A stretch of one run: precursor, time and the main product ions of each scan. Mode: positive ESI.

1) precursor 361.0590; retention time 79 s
- strong (>40%): 245.033
- medium (10-40%): 107.047 162.984 181.017 191.002 209.012 215.022 227.023 263.041 343.053

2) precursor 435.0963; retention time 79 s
- strong (>40%): 167.023 301.059
- medium (10-40%): 131.001 149.011 283.047
- weak (<10%): 185.036 245.034 284.048 302.064 319.066

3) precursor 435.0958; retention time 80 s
- strong (>40%): 149.012 167.022 301.060
- medium (10-40%): 112.992 131.001 283.046
- weak (<10%): 119.002 173.129 245.032 302.061

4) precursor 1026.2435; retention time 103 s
- strong (>40%): 405.225 644.008
- medium (10-40%): 645.011
- weak (<10%): 406.223 407.205 421.212 423.232 602.824 667.468 875.459

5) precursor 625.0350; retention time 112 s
- strong (>40%): 622.029
- medium (10-40%): 540.005 623.032
- weak (<10%): 477.989 558.016

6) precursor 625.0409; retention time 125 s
- strong (>40%): 622.029
- medium (10-40%): 540.006 623.031
- weak (<10%): 477.990 558.018

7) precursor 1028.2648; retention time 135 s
- strong (>40%): 407.242 644.010
- medium (10-40%): 405.225 408.244 645.008
- weak (<10%): 204.090 291.069 406.247 409.241

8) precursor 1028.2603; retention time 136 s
- strong (>40%): 407.239
- medium (10-40%): 405.222 408.242 644.010
- weak (<10%): 406.229 409.246 423.227 683.730

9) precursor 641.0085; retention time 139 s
- strong (>40%): 238.073 240.067 245.956 299.100 337.126 432.031 476.937 550.232 558.055 602.023

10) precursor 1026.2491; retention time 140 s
- strong (>40%): 405.224
- medium (10-40%): 406.227 407.238 644.012
- weak (<10%): 387.214 408.236 423.252

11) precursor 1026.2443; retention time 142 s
- strong (>40%): 405.224 644.010
- medium (10-40%): 406.229 407.240
- weak (<10%): 387.210 403.210 410.099 423.243 645.018

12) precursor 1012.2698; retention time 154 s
- strong (>40%): 644.011
- medium (10-40%): 391.245 645.010
- weak (<10%): 392.259 646.012

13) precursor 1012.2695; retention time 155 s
- strong (>40%): 644.008
- medium (10-40%): 391.247 645.013
- weak (<10%): 392.243

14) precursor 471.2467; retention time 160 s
- strong (>40%): 110.071 158.100 203.122
- medium (10-40%): 104.054 221.103 249.100 252.112 363.141 364.141 380.175

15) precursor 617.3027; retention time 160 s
- strong (>40%): 143.079 302.095 363.184 373.131 540.009 549.283
- medium (10-40%): 115.085 147.110 258.103 258.146

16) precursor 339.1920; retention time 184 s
- strong (>40%): 196.096
- medium (10-40%): 134.095 136.076 164.070 197.081
- weak (<10%): 126.090 137.057 151.075 182.079

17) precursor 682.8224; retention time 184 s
- strong (>40%): 622.028
- medium (10-40%): 129.102 143.083 302.095 373.138
- weak (<10%): 213.090 258.109 444.176 540.011 623.040

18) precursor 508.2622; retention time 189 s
- strong (>40%): 307.131 351.155
- medium (10-40%): 180.103 235.107 249.122 292.115 308.136 334.130 349.137 352.159

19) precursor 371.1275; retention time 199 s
- strong (>40%): 166.086
- medium (10-40%): 148.075 228.032
- weak (<10%): 106.064 149.079 167.089 200.037

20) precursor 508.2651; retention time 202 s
- strong (>40%): 292.115 351.154
- medium (10-40%): 180.098 213.124 274.104 291.131 334.131
- weak (<10%): 233.130 251.140 309.152

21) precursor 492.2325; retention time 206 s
- strong (>40%): 307.129 349.141 474.221 492.233
- medium (10-40%): 289.118 367.157 376.182 390.205 391.209 475.224

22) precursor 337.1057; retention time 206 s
- strong (>40%): 164.069
- medium (10-40%): 124.075 136.074 137.077 148.078 150.091 165.076 176.071 196.104
- weak (<10%): 182.080

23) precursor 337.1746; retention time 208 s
- strong (>40%): 136.076 164.071
- medium (10-40%): 165.072
- weak (<10%): 124.076 137.079 182.082

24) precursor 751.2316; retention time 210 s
- strong (>40%): 464.217 589.301
- medium (10-40%): 297.121 465.222 590.307 591.310 626.146 751.231
- weak (<10%): 466.231 627.150

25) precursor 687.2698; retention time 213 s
- strong (>40%): 343.165
- medium (10-40%): 344.168 466.233 467.240 563.290 589.301 622.038 653.274 687.270
- weak (<10%): 464.214

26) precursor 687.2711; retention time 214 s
- strong (>40%): 343.166 466.232 589.303 622.030 687.267
- medium (10-40%): 344.174 439.207 465.233 467.238 563.283

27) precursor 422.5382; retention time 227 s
- strong (>40%): 105.076 122.061 159.078 167.021 211.149 264.119 335.239 349.211
- medium (10-40%): 149.099 171.115

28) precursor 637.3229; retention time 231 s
- strong (>40%): 344.173
- medium (10-40%): 199.179 343.164 345.175 469.256 512.236 637.322
- weak (<10%): 227.182 326.239 389.167

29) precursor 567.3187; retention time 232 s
- strong (>40%): 345.184 442.232 470.266 567.312
- medium (10-40%): 166.090 180.099 346.182 443.239 471.270 565.376

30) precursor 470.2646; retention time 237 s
- strong (>40%): 345.181 470.264
- medium (10-40%): 183.102 346.182
- weak (<10%): 166.087 182.099 211.154 213.141 303.174 344.181

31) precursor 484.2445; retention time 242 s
- strong (>40%): 359.159
- medium (10-40%): 253.195 360.164
- weak (<10%): 121.080 147.116 197.122 207.126 341.146 345.143 345.235

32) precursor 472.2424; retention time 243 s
- strong (>40%): 180.102
- medium (10-40%): 183.102 303.169 347.159
- weak (<10%): 124.078 168.067 181.102

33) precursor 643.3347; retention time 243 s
- strong (>40%): 377.171 500.241
- medium (10-40%): 378.173 466.233 470.231 471.234 484.241 501.242 502.253 607.313

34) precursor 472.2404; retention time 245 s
- strong (>40%): 180.102 183.103
- medium (10-40%): 184.104 347.160
- weak (<10%): 124.078 168.069 181.104 182.098 303.167

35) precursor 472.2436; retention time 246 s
- strong (>40%): 180.102 183.102
- medium (10-40%): 181.105 347.161
- weak (<10%): 168.066 182.098 184.105 303.168

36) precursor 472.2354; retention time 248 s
- strong (>40%): 183.102
- medium (10-40%): 180.102 182.096 184.107

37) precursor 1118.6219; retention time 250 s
- strong (>40%): 531.255
- medium (10-40%): 248.120 284.138 326.248 425.316 533.264 588.377 595.353 694.315 1118.615

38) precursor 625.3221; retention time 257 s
- strong (>40%): 622.029
- medium (10-40%): 540.006 623.033
- weak (<10%): 477.989 558.019

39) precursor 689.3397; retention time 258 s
- strong (>40%): 273.160 289.153 291.169 405.169 429.164 498.226 500.238 530.250 619.314
- medium (10-40%): 437.197

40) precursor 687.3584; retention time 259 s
- strong (>40%): 271.142 273.159 291.172 429.165 437.193 447.173 500.238 619.308
- medium (10-40%): 289.155 498.221

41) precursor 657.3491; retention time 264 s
- strong (>40%): 377.171 470.229 500.238
- medium (10-40%): 301.155 407.180 468.213 471.234 482.230 501.243 607.309

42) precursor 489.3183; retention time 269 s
- strong (>40%): 197.119 489.320
- medium (10-40%): 168.103 180.103 194.079 471.307
- weak (<10%): 152.072 195.089 486.283 487.310

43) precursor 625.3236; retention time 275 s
- strong (>40%): 622.028
- medium (10-40%): 540.006 623.031

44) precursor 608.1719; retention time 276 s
- strong (>40%): 180.102
- medium (10-40%): 303.169 549.157 608.172
- weak (<10%): 181.104 182.081 606.154

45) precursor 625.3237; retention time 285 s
- strong (>40%): 622.029
- medium (10-40%): 540.005 623.031
- weak (<10%): 477.990 558.014

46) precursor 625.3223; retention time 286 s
- strong (>40%): 622.029
- medium (10-40%): 540.005 623.031
- weak (<10%): 477.990 558.018

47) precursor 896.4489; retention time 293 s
- strong (>40%): 136.075 217.118 625.290 681.834 682.338 738.376 763.359 774.395 864.406 865.406

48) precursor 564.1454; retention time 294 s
- strong (>40%): 505.132 564.144
- medium (10-40%): 506.135
- weak (<10%): 446.119 503.138 507.137 562.150

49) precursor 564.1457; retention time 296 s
- strong (>40%): 505.132 564.145
- medium (10-40%): 506.135
- weak (<10%): 446.120 503.136 507.138 562.147

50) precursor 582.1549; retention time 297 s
- strong (>40%): 564.142
- medium (10-40%): 489.301 505.131 565.145
- weak (<10%): 463.234 506.129 535.136 540.292 562.148 566.160

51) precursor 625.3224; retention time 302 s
- strong (>40%): 622.029
- medium (10-40%): 464.217 482.228 500.238 540.004 623.031
- weak (<10%): 465.219 477.989 589.302 625.323

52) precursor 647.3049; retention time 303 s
- strong (>40%): 647.307
- medium (10-40%): 489.189 629.293 644.007
- weak (<10%): 331.166 430.178 443.213 504.227 585.304 630.288

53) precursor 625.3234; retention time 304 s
- strong (>40%): 622.028
- medium (10-40%): 540.005 623.033
- weak (<10%): 393.970 477.991 558.016

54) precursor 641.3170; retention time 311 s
- strong (>40%): 301.155 429.164 516.233
- medium (10-40%): 303.136 329.148 413.167 430.168 431.182 517.235 518.242

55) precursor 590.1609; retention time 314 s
- strong (>40%): 531.148 590.160
- medium (10-40%): 532.151
- weak (<10%): 472.134 529.155 533.154 588.165

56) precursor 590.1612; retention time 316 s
- strong (>40%): 531.147 590.161
- medium (10-40%): 532.151
- weak (<10%): 180.102 472.133 529.152 533.152 588.164

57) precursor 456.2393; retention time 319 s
- strong (>40%): 183.102
- medium (10-40%): 182.095 184.106

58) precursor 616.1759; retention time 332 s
- strong (>40%): 616.175
- medium (10-40%): 557.162 558.167
- weak (<10%): 498.149 555.170 559.164 614.178

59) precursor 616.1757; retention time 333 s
- strong (>40%): 557.163 616.176
- medium (10-40%): 558.167
- weak (<10%): 498.151 555.167 559.168 614.180

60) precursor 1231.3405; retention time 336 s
- strong (>40%): 615.165 616.178
- medium (10-40%): 126.053 158.095 571.171 617.176 1231.341
- weak (<10%): 187.109 615.229 1147.557

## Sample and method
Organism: Mus musculus
MS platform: impact
Health: healthy
Method: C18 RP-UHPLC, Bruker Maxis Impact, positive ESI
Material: caecum tissue
Extract: methanol-water (1:1)
Title: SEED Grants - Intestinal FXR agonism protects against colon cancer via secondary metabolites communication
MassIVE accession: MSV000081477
